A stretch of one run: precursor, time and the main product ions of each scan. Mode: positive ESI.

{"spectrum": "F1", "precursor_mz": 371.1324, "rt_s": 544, "peaks": [[146.0610,15],[154.1554,11],[157.0818,15],[159.1042,15],[206.1328,11],[208.9965,11],[210.1061,12],[223.0434,14],[241.0642,12],[241.0964,100],[243.0824,19],[245.0663,12],[267.1064,18],[269.0902,24],[279.9779,13],[297.0938,16],[303.1012,11],[332.8628,14],[335.0743,16],[351.2235,13],[353.1431,66],[354.1487,24]]}

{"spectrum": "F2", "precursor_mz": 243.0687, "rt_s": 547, "peaks": [[103.0586,4],[112.0163,4],[128.0498,3],[143.0616,4],[145.0754,24],[153.0469,3],[157.0607,4],[170.0703,27],[171.0714,3],[172.0863,100],[173.0889,7],[190.0985,9],[197.0809,4],[197.1233,3],[198.0665,60],[199.0659,6],[200.0839,14],[201.0815,5],[216.0426,4],[216.0753,97],[217.0789,17],[241.1221,3]]}

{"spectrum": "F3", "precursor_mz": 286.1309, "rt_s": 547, "peaks": [[108.0389,7],[111.0462,9],[121.1011,9],[123.0802,9],[130.0649,100],[131.0699,7],[132.0780,8],[140.1025,10],[144.0977,8],[150.1085,9],[170.0677,11],[174.1033,7],[179.0541,7],[181.0012,9],[182.1155,7],[192.1381,7],[196.0829,14],[224.0794,14],[238.1406,14],[247.1403,7],[259.9278,7],[267.0852,61]]}

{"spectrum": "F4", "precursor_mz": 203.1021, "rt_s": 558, "peaks": [[103.0521,4],[105.0340,7],[108.0500,4],[115.0541,5],[117.0714,20],[118.0609,5],[123.0775,6],[128.0500,7],[129.0616,5],[130.0621,5],[133.9761,5],[143.0744,32],[144.0804,100],[145.0837,36],[146.9396,5],[155.0829,5],[158.0551,5],[163.0983,5],[168.0747,6],[168.9169,4],[179.0346,6],[201.1246,5]]}

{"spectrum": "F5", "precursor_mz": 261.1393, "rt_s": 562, "peaks": [[103.0540,9],[105.0712,16],[113.0365,5],[114.0409,6],[114.0883,7],[120.0810,100],[120.1229,4],[121.0823,8],[131.0480,7],[144.0838,4],[145.0889,4],[146.0971,5],[170.0598,3],[170.1098,8],[188.1427,24],[189.1467,12],[216.1380,8],[217.1486,4],[218.9731,4],[233.1622,8],[234.1618,3],[252.1160,6]]}

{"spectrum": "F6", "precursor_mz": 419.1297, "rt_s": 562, "peaks": [[97.0264,14],[109.0373,14],[118.0850,16],[132.0471,12],[157.0884,14],[168.0779,14],[185.0434,12],[213.0228,12],[225.9757,11],[227.1687,16],[289.0968,100],[299.0796,29],[301.1169,23],[307.1481,10],[317.0951,27],[318.0984,24],[343.0248,12],[345.0842,23],[382.2896,15],[401.1469,53],[402.1514,17],[413.0660,15]]}

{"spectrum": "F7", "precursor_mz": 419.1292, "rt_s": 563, "peaks": [[132.9908,58],[152.0488,72],[165.1330,49],[170.1557,60],[185.0567,49],[186.0095,64],[193.0261,60],[195.0023,51],[211.0541,49],[211.1343,51],[215.0600,48],[217.0981,61],[263.1029,52],[268.1085,57],[288.1111,53],[289.0961,74],[290.1019,100],[301.1194,98],[317.0930,74],[345.0844,90],[383.1555,54],[401.1547,59]]}

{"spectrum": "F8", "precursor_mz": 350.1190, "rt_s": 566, "peaks": [[136.0616,100],[148.0612,45],[149.0632,11],[160.9873,10],[171.0408,8],[179.0406,7],[204.1240,74],[205.1306,8],[211.1298,8],[219.0282,7],[228.1776,8],[229.0729,6],[233.1189,9],[244.0477,11],[252.1031,7],[257.0237,8],[259.9956,7],[264.2083,8],[280.0665,7],[287.1158,7],[292.1166,9],[316.1320,6]]}

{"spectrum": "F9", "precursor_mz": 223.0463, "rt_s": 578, "peaks": [[95.0766,36],[96.9395,26],[111.0521,27],[146.0628,37],[150.0684,26],[165.1312,29],[169.0697,28],[180.9983,25],[190.9980,100],[191.0361,34],[207.0315,94],[209.0057,26],[210.0123,30],[211.0061,23]]}

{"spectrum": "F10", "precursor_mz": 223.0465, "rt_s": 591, "peaks": [[103.0555,20],[107.0463,12],[111.0566,13],[119.9660,12],[120.0788,100],[121.0797,11],[122.0701,18],[131.0560,13],[156.9744,14],[162.9707,12],[163.0381,16],[165.0100,10],[167.0552,18],[191.0021,42],[191.9987,15],[192.9756,11],[203.0582,13],[207.0307,66],[208.0286,24],[209.0126,70],[211.9952,12],[221.0658,10]]}

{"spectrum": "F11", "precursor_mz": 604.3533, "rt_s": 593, "peaks": [[115.0249,13],[117.0554,37],[129.1002,35],[130.0853,85],[130.1117,11],[147.1125,100],[175.0408,39],[199.1064,26],[209.1200,15],[221.0496,16],[230.0943,16],[239.2336,12],[256.2642,35],[257.2689,12],[312.2365,37],[313.2371,11],[331.1351,10],[366.1688,35],[385.3436,13],[430.3034,12],[468.3243,14],[486.3343,13]]}

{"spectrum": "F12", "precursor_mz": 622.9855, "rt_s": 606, "peaks": [[289.9443,8],[331.9515,9],[351.9583,7],[353.9565,6],[393.9712,20],[395.9605,4],[413.9736,16],[415.9687,10],[455.9859,16],[457.9793,7],[475.9906,14],[477.9880,31],[540.0048,100],[541.0080,11],[558.0170,30]]}

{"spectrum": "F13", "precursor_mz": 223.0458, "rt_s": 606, "peaks": [[95.0773,14],[96.9352,9],[109.0998,7],[115.0016,6],[133.1275,8],[151.0841,11],[165.0195,8],[169.0360,14],[191.0007,58],[191.9931,9],[193.0752,8],[194.9886,10],[198.9848,8],[207.0313,100],[208.0335,8],[209.0109,98],[210.0097,26],[210.9342,7],[214.0004,9],[214.9904,9],[218.0011,8],[221.0676,9]]}

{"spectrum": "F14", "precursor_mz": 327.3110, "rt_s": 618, "peaks": [[95.0309,4],[98.0589,4],[121.1084,4],[132.9848,4],[133.1033,4],[147.1165,6],[151.0133,4],[157.0918,3],[169.0914,4],[184.2176,3],[185.0625,4],[187.1386,3],[193.1295,4],[197.0376,3],[205.1266,4],[222.0638,3],[224.0226,5],[268.9806,5],[282.3061,4],[282.3280,3],[310.3090,100],[311.3127,22]]}

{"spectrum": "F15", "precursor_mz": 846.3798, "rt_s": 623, "peaks": [[107.0860,7],[111.0434,13],[119.0855,44],[135.0092,7],[135.0828,24],[199.0946,10],[272.0807,5],[281.0763,6],[281.1340,19],[283.1826,6],[301.1770,6],[409.2555,8],[415.2176,24],[416.2171,6],[427.2629,5],[431.2498,6],[432.2490,9],[437.1920,100],[438.1929,12],[480.2197,6],[549.3755,6],[679.2839,6]]}

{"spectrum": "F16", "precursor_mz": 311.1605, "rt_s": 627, "peaks": [[101.0269,3],[107.0843,3],[110.0705,3],[111.0413,6],[116.9366,3],[135.0414,4],[149.1299,6],[153.0582,11],[182.0814,4],[191.1071,15],[202.0138,3],[209.1164,40],[210.1201,17],[215.0990,3],[216.1201,4],[236.8748,3],[237.1105,7],[252.1228,3],[264.1372,3],[277.8720,5],[309.1344,4],[309.3245,100]]}

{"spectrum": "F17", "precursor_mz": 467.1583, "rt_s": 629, "peaks": [[105.0340,42],[224.1072,36],[225.1051,5],[237.1476,3],[253.1766,6],[264.1393,6],[265.1443,3],[274.0846,11],[385.1922,27],[386.1972,10],[407.1714,100],[408.1759,23]]}

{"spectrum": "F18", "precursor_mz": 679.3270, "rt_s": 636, "peaks": [[436.2360,3],[437.1924,100],[438.1926,25],[439.1965,5],[650.3830,3]]}

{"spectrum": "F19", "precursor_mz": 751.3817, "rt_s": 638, "peaks": [[335.2191,4],[337.2297,7],[338.2658,12],[339.1540,3],[339.2690,3],[437.1925,100],[438.1950,19],[439.1988,4],[749.2655,7]]}

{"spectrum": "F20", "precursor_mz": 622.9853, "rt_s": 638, "peaks": [[125.9921,5],[291.9349,5],[331.9499,10],[351.9561,10],[352.9458,5],[353.9552,6],[371.9667,4],[393.9696,18],[395.9641,6],[413.9730,13],[415.9691,13],[437.1956,6],[455.9884,18],[457.9799,9],[475.9948,25],[477.9863,42],[478.9829,5],[540.0056,100],[541.0112,12],[558.0197,28],[559.0228,6],[602.0161,6]]}

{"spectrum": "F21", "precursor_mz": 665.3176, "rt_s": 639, "peaks": [[251.1238,4],[437.1324,3],[437.1928,100],[438.1969,19],[439.2063,5],[622.0217,14],[623.0331,4]]}

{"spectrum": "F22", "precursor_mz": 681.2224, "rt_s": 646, "peaks": [[125.0604,25],[126.0659,27],[201.1171,18],[256.1240,19],[268.0640,19],[295.1673,19],[307.1873,23],[337.1982,19],[371.0379,19],[382.2887,19],[389.2265,19],[437.1900,100],[438.2025,37],[451.2077,22],[545.2684,20],[545.2974,21],[591.2748,68],[592.3160,21],[635.2551,38],[678.4423,23],[679.3068,22],[679.4480,24]]}

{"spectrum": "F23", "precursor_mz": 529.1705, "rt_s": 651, "peaks": [[107.0346,3],[119.0843,3],[129.0517,4],[145.0230,5],[238.1216,32],[239.1165,3],[260.1090,6],[292.0936,100],[293.0936,20],[335.1775,3],[527.3115,4]]}

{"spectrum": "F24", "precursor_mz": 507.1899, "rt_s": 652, "peaks": [[105.0337,17],[115.0128,5],[117.0705,19],[122.0620,8],[133.0294,5],[134.1014,4],[151.1448,5],[199.1429,4],[201.0009,4],[223.1407,4],[224.1056,22],[225.1041,6],[238.1202,100],[239.1246,20],[242.2413,5],[243.2489,4],[244.1359,4],[256.1269,6],[385.2092,4],[412.1944,4],[426.3447,5],[444.2020,4]]}

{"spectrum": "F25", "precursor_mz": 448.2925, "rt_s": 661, "peaks": [[96.0474,10],[98.0598,6],[99.0464,7],[115.0744,5],[126.0565,16],[127.0419,6],[135.1179,4],[144.0655,100],[149.1320,5],[180.0674,5],[249.1609,6],[268.2624,8],[328.2674,4],[334.2698,7],[346.2706,13],[364.2828,33],[365.2927,5],[394.2950,7],[413.3060,6],[429.2931,5],[430.3268,5],[445.3080,7]]}

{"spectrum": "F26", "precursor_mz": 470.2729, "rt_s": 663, "peaks": [[126.0514,57],[138.0525,32],[140.0664,28],[178.0628,28],[184.0652,36],[193.0384,30],[213.1304,34],[225.1118,29],[229.0562,32],[299.2151,34],[305.2466,29],[308.0340,33],[337.2123,31],[350.2677,40],[351.0949,33],[370.1770,34],[424.2037,32],[428.1629,37],[449.3125,29],[452.3001,100],[453.3043,62],[454.2958,32]]}

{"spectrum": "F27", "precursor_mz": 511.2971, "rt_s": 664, "peaks": [[120.0800,19],[123.0769,21],[176.0404,17],[198.0500,20],[202.9931,23],[207.0963,19],[222.9931,16],[225.0814,22],[226.0687,100],[246.1400,19],[247.1397,26],[279.1717,22],[281.1689,19],[285.1014,32],[306.2456,18],[321.2338,17],[333.2045,24],[339.1906,18],[343.2312,20],[420.9428,17],[493.3132,65],[509.3438,26]]}

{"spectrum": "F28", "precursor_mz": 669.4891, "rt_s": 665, "peaks": [[100.0764,8],[128.0712,71],[129.0705,10],[131.0789,68],[145.0945,19],[146.0755,15],[148.0661,7],[157.0613,9],[163.1077,29],[207.2132,9],[266.0363,8],[375.2349,7],[376.2822,7],[377.2773,8],[379.2952,45],[393.3120,100],[394.3181,26],[411.3235,47],[412.3240,17],[429.3275,10],[651.5147,10],[667.4180,7]]}

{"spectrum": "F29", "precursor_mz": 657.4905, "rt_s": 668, "peaks": [[128.0699,100],[131.0811,56],[145.0965,25],[146.0810,15],[149.1357,7],[163.1067,18],[189.0874,9],[237.2195,13],[294.2782,15],[349.2823,10],[363.2964,7],[364.2908,11],[365.2871,7],[367.2957,70],[368.2916,18],[381.3085,98],[382.3106,30],[385.3063,15],[399.3215,71],[400.3254,14],[417.3310,13],[639.5311,18]]}

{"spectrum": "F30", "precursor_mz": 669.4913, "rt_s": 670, "peaks": [[100.0751,21],[109.1056,15],[128.0694,100],[129.0718,11],[131.0804,9],[145.0957,50],[146.0823,10],[157.0598,9],[163.1068,16],[178.0597,9],[326.2814,9],[347.3004,9],[348.2961,23],[359.2499,9],[376.2809,21],[379.2927,10],[393.3152,62],[395.3232,11],[411.3181,65],[412.3225,20],[429.3358,10],[651.5243,10]]}

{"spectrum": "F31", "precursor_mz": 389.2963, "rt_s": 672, "peaks": [[107.0874,7],[109.1063,7],[131.0871,9],[133.0643,11],[160.0300,7],[164.1505,8],[167.0536,19],[169.0319,7],[177.1664,8],[205.0907,8],[207.0359,14],[207.0950,7],[209.0121,13],[223.0628,45],[224.0586,7],[225.0403,100],[226.0414,35],[227.0234,21],[281.0527,15],[299.0568,49],[301.0582,12],[335.2971,11]]}

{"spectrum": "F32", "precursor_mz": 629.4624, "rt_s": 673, "peaks": [[114.0546,33],[131.0810,92],[132.0672,8],[132.0816,8],[135.1186,5],[149.0951,7],[223.2025,12],[280.2631,5],[290.2493,8],[291.2505,5],[308.2560,6],[335.2642,15],[353.2776,100],[354.2806,26],[355.0645,5],[367.2932,12],[371.2893,45],[372.2903,9],[385.3059,5],[389.2938,7],[611.4931,5],[627.5322,7]]}

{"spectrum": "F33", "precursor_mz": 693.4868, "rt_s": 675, "peaks": [[111.0449,12],[123.0416,11],[125.0596,12],[139.0774,11],[193.1151,20],[200.0770,12],[207.1509,13],[210.1024,11],[239.2335,14],[280.2532,16],[282.2783,12],[321.1179,10],[335.2217,12],[351.2187,11],[403.2962,15],[424.4883,11],[435.3179,100],[549.4924,30],[551.5038,18],[662.5211,11],[690.5205,23],[691.5203,33]]}

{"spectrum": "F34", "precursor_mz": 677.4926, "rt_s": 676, "peaks": [[125.0614,16],[128.0678,24],[129.0742,15],[131.0836,34],[132.0907,24],[151.0841,100],[153.0742,23],[175.0825,15],[218.1177,15],[281.2024,20],[367.2820,16],[382.3125,27],[398.3138,19],[401.2677,23],[402.2949,21],[419.3224,81],[421.3018,34],[536.4324,17],[549.4526,17],[674.5886,17],[675.1661,19],[675.5563,29]]}

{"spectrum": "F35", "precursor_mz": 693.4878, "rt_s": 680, "peaks": [[102.0687,11],[111.0801,11],[115.0794,23],[145.1366,12],[167.0802,17],[167.1168,10],[207.0626,11],[265.1404,16],[403.2925,20],[417.3156,27],[421.2996,10],[435.3160,100],[436.3177,35],[437.3243,14],[488.0495,12],[498.2678,11],[549.4479,30],[549.4954,31],[550.4826,11],[551.5045,21],[662.5352,11],[691.2914,11]]}

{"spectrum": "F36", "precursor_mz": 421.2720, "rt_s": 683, "peaks": [[109.0610,13],[149.0208,12],[150.0789,13],[152.9975,12],[153.0649,64],[169.0805,11],[195.0732,100],[231.1290,13],[234.1108,10],[244.1485,10],[280.1476,27],[283.2054,10],[291.2374,10],[292.1638,16],[300.1861,10],[313.0602,10],[362.1657,10],[363.1404,11],[381.2919,12],[382.2907,14],[387.3024,12],[419.2329,16]]}

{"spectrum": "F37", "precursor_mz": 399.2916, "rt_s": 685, "peaks": [[95.0879,4],[125.0065,4],[130.9776,4],[131.0460,3],[131.0799,100],[132.0864,14],[135.1151,5],[149.0231,6],[150.0283,4],[152.1427,3],[157.0626,4],[167.1565,3],[185.0698,3],[197.0741,4],[233.2228,5],[254.1129,3],[268.2600,5],[291.1798,8],[336.2283,13],[339.2926,3],[363.3047,11],[381.3085,8]]}

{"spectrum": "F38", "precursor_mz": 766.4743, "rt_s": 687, "peaks": [[121.0656,14],[133.0858,62],[147.0799,8],[149.0962,13],[163.1112,7],[165.0898,21],[177.1112,23],[191.1036,12],[193.1214,11],[209.1171,13],[211.1243,7],[247.2061,80],[248.2085,8],[273.2210,12],[289.2519,8],[291.2313,100],[292.2329,17],[335.2568,16],[749.5024,26],[750.5125,14],[762.5695,9],[763.5602,7]]}

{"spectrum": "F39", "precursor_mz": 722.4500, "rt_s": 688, "peaks": [[121.0647,15],[131.0698,14],[133.0862,59],[147.0798,12],[163.1122,12],[165.0920,14],[175.1000,19],[177.1131,41],[191.1096,10],[193.1223,9],[209.1173,14],[217.0552,13],[235.1347,12],[247.2060,100],[248.2079,16],[291.2313,100],[292.2316,21],[303.1882,11],[317.2491,9],[335.2565,15],[579.3363,9],[705.4800,19]]}

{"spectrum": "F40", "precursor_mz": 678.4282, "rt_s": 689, "peaks": [[123.0374,9],[133.0846,44],[135.0797,7],[147.0789,18],[149.0950,18],[163.1092,9],[165.0903,17],[177.1095,21],[193.1250,9],[209.1172,12],[235.1307,11],[245.1924,7],[247.2045,100],[248.2069,18],[273.2223,14],[291.2296,93],[292.2387,17],[317.2444,13],[401.2811,8],[403.2362,10],[661.4503,29],[662.4456,7]]}

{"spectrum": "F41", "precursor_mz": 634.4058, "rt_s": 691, "peaks": [[119.0843,7],[121.0662,24],[133.0854,40],[147.0795,16],[163.1099,6],[165.0899,23],[177.1117,14],[191.1049,15],[209.1156,10],[211.1269,6],[247.2050,55],[248.2088,9],[266.1729,9],[273.2196,6],[289.2261,7],[291.2308,100],[292.2320,27],[319.2240,8],[335.2499,9],[491.2854,8],[617.4250,14],[617.4727,7]]}

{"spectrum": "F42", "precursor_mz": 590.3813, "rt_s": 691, "peaks": [[121.0654,17],[133.0865,20],[147.0786,20],[149.0884,10],[163.1102,9],[165.0895,26],[175.0928,9],[177.1106,25],[191.1043,10],[247.2041,73],[248.2097,27],[273.2163,7],[291.2307,100],[292.2344,25],[351.2959,15],[359.2072,8],[447.2625,16],[529.3716,8],[573.3976,18],[574.4022,11],[587.5506,17],[588.5571,15]]}

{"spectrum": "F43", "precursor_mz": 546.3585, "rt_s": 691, "peaks": [[98.0598,8],[118.0820,8],[121.0635,31],[133.0893,33],[135.1017,10],[147.0786,21],[151.0768,9],[165.0879,25],[167.1029,10],[177.1089,19],[191.1072,12],[209.1152,8],[210.1191,10],[221.1432,9],[247.2043,84],[273.2178,13],[291.2307,100],[335.2601,8],[403.2309,21],[455.2460,7],[514.8126,8],[529.3613,16]]}

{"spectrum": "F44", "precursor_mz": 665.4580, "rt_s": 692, "peaks": [[137.0674,33],[153.0626,19],[159.0796,3],[387.2959,4],[389.2771,7],[397.3365,3],[405.3054,18],[406.3078,7],[407.2888,10],[409.3057,3],[535.4290,9],[536.4344,5],[549.4487,23],[550.4561,7],[646.5125,4],[647.4952,12],[648.5040,4],[663.5259,100]]}

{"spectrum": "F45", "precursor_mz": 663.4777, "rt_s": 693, "peaks": [[137.0689,57],[151.0840,20],[152.0750,4],[153.0652,21],[361.2787,6],[387.2961,11],[389.2788,19],[390.2738,4],[405.3058,30],[406.3054,8],[407.2873,11],[419.3274,6],[533.4535,12],[535.4305,12],[549.4427,28],[550.4489,9],[645.5028,4],[645.5380,4],[647.4941,18],[649.5005,4],[661.3903,4],[661.5486,100]]}

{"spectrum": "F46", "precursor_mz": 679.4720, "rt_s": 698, "peaks": [[136.0400,4],[153.0636,98],[154.0665,6],[156.0665,4],[291.2357,4],[318.1206,4],[403.2940,75],[404.3023,10],[421.3033,100],[422.3107,13],[435.3266,4],[549.4478,61],[550.4506,13],[551.4540,6],[607.3805,4],[661.4510,7],[661.5098,74],[662.5192,24],[663.5080,9],[676.5172,4],[677.4102,4],[677.5454,17]]}

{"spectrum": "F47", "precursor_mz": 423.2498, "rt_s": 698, "peaks": [[149.0226,79],[155.0419,100],[180.0251,15],[189.0904,20],[193.0808,16],[205.1207,15],[239.0863,17],[294.0687,22],[305.1812,15],[325.2196,15],[333.1201,24],[334.2671,27],[336.2733,15],[362.1445,16],[376.3117,28],[377.3217,15],[381.2942,17],[403.2529,15],[406.2584,68],[406.3059,18],[407.2580,30],[420.2796,20]]}

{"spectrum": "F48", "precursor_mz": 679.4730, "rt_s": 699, "peaks": [[153.0636,100],[157.0612,3],[171.0696,3],[281.2028,3],[343.2331,3],[365.1917,4],[381.3178,4],[403.2914,47],[404.2975,7],[421.3032,54],[422.3040,17],[549.4515,48],[550.4483,17],[591.2736,5],[659.5080,3],[661.5109,71],[662.5153,33],[663.5228,5],[677.5436,10]]}

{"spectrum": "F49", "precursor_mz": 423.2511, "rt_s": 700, "peaks": [[97.0671,8],[107.0883,13],[109.0395,18],[124.0899,13],[141.0909,8],[149.0207,19],[150.0687,8],[155.0419,100],[165.0498,11],[229.1140,8],[237.1081,10],[246.1430,8],[299.2577,8],[309.2250,8],[334.2684,26],[376.3177,11],[388.2448,12],[405.2769,17],[406.2566,40],[407.2576,17],[408.2585,11],[421.2860,18]]}

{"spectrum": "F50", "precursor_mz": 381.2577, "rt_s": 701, "peaks": [[109.0939,11],[112.0765,12],[123.0367,12],[125.1292,13],[126.0881,20],[178.0899,14],[180.1228,16],[206.1147,14],[225.1539,17],[234.1108,67],[235.1148,13],[235.1350,22],[236.1288,15],[251.1227,11],[265.1560,23],[279.1741,23],[291.1691,78],[292.1763,21],[306.2220,28],[336.2276,100],[337.2305,22],[339.2230,11]]}

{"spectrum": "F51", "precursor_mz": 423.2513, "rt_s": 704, "peaks": [[95.0909,10],[112.0878,13],[138.0169,8],[155.0415,100],[156.0415,10],[171.0163,10],[239.1474,11],[262.0769,10],[308.3052,9],[309.2452,13],[333.1332,12],[334.2753,18],[361.2441,9],[387.2528,8],[404.0396,18],[405.0458,8],[405.2724,9],[406.2600,81],[407.2564,18],[421.0511,10],[421.2955,9],[421.3402,9]]}

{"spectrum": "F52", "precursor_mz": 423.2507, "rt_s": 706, "peaks": [[125.1008,7],[133.0873,9],[138.0165,17],[149.0175,7],[151.0462,8],[151.0992,7],[155.0433,100],[156.0458,8],[179.1019,7],[184.1651,7],[185.0428,7],[199.1487,10],[223.1727,8],[239.1552,7],[239.1853,7],[309.2400,7],[333.1323,11],[334.2704,18],[365.2574,8],[406.2573,74],[406.3241,16],[407.2503,13]]}

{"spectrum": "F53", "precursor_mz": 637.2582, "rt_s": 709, "peaks": [[147.1159,13],[239.0467,7],[337.0232,40],[338.0273,8],[393.0852,42],[394.0888,10],[397.3434,5],[469.1140,8],[525.1779,39],[526.1816,12],[581.2416,100],[582.2435,26],[583.2504,6]]}

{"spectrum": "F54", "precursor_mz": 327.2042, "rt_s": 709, "peaks": [[109.0632,45],[128.1193,35],[133.0251,34],[168.0826,39],[171.1365,41],[179.1256,50],[185.0767,100],[188.1513,39],[194.1240,36],[196.0493,31],[207.1129,30],[209.1142,34],[212.1255,35],[222.1077,38],[223.0905,33],[226.1747,56],[253.1184,32],[253.1912,45],[266.9957,38],[280.1452,85],[325.1579,59],[325.2186,45]]}

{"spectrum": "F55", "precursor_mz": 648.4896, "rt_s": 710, "peaks": [[119.0872,4],[133.0836,6],[137.0680,100],[138.0706,7],[165.1582,4],[174.9699,5],[176.9897,4],[295.1964,4],[301.1407,4],[335.2309,4],[351.0554,4],[368.3025,4],[383.3334,5],[387.2999,19],[405.3106,17],[406.3007,4],[445.2670,5],[533.4495,20],[534.4581,12],[629.5236,11],[630.5066,7],[645.5333,8]]}

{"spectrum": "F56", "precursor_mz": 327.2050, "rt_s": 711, "peaks": [[123.1182,11],[137.1298,15],[149.1055,15],[161.1338,13],[163.1089,14],[167.0567,26],[179.1470,14],[185.0717,100],[190.1243,13],[195.0552,14],[198.1393,14],[214.0702,12],[236.1679,13],[237.1159,16],[239.1412,12],[266.1364,12],[280.1378,52],[281.1513,16],[290.2053,14],[310.3444,14],[325.1341,12],[325.2087,18]]}

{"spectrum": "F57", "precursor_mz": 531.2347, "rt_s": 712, "peaks": [[104.0619,7],[109.0945,5],[111.0491,6],[119.0851,100],[119.1135,5],[123.0451,5],[126.1282,5],[133.0621,7],[139.1147,5],[163.1178,11],[182.1890,5],[185.0659,6],[221.1124,9],[238.2196,5],[255.1242,5],[263.1292,11],[323.1208,6],[417.2897,11],[437.2684,6],[529.3476,5],[529.3828,8],[529.4479,6]]}

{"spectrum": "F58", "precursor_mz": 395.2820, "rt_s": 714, "peaks": [[120.0850,65],[145.1244,64],[175.1147,37],[179.0775,41],[200.1187,52],[206.1178,40],[209.0788,37],[209.1131,53],[210.1089,38],[223.0954,48],[234.1112,43],[239.1661,51],[245.8416,37],[246.0387,44],[251.1275,38],[265.1013,39],[336.1776,51],[336.2211,100],[365.1595,38],[373.3093,50],[377.2849,39],[393.3054,41]]}

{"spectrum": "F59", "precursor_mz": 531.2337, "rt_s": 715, "peaks": [[114.0636,36],[119.0837,28],[123.0770,36],[132.1116,40],[197.0776,41],[203.1895,31],[228.1224,29],[251.0870,30],[265.1420,36],[312.9736,45],[316.1954,30],[318.2092,31],[327.2325,43],[375.2903,38],[381.2834,35],[403.3038,40],[417.3002,100],[443.2415,30],[471.3293,45],[477.2164,29],[515.3437,35],[529.3391,56]]}

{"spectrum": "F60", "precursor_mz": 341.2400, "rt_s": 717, "peaks": [[95.0840,74],[113.0583,49],[124.0875,56],[145.1048,47],[164.0745,51],[165.1620,42],[185.1202,51],[197.1341,39],[205.1279,43],[207.1720,44],[209.0754,39],[211.0951,38],[211.1337,38],[212.1505,82],[241.1201,42],[258.0934,55],[258.1242,38],[279.1564,42],[281.0958,42],[281.2411,49],[298.1664,100],[324.2125,40]]}

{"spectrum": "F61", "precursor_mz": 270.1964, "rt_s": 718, "peaks": [[96.0678,5],[98.0613,10],[122.0937,7],[126.0919,15],[140.1097,22],[144.0898,4],[149.1151,5],[158.1975,5],[159.1375,6],[163.1104,7],[167.1174,15],[168.1014,36],[169.0971,10],[179.1163,9],[185.1699,4],[207.1481,21],[208.1509,4],[217.1677,5],[225.1582,100],[226.1564,21],[230.1639,5],[242.1971,6]]}

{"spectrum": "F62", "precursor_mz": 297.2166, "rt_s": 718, "peaks": [[97.0303,4],[107.0847,5],[122.0606,4],[123.0775,7],[137.1003,4],[139.0774,13],[141.0939,7],[152.0939,6],[155.1036,14],[171.1282,4],[179.0641,4],[200.2013,5],[204.1355,4],[237.1043,4],[243.1433,4],[250.1585,8],[252.1235,10],[254.1401,4],[257.1975,6],[270.1376,4],[279.1105,5],[295.2618,100]]}

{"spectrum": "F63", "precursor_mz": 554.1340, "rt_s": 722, "peaks": [[207.0325,8],[223.0627,94],[224.0646,15],[225.0424,90],[226.0429,21],[227.0362,10],[266.9977,15],[268.9785,9],[281.0496,19],[285.0092,57],[286.0097,17],[297.0792,7],[299.0610,91],[300.0609,23],[301.0585,13],[303.0200,19],[355.0695,100],[356.0702,35],[357.0670,18],[359.0260,9],[371.1001,13],[373.0787,9]]}

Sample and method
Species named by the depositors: Colostethus panamansis
Mass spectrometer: maXis
Sample: medium: R2A broth; setting: dorsal skin; extract: ethyl acetate
Data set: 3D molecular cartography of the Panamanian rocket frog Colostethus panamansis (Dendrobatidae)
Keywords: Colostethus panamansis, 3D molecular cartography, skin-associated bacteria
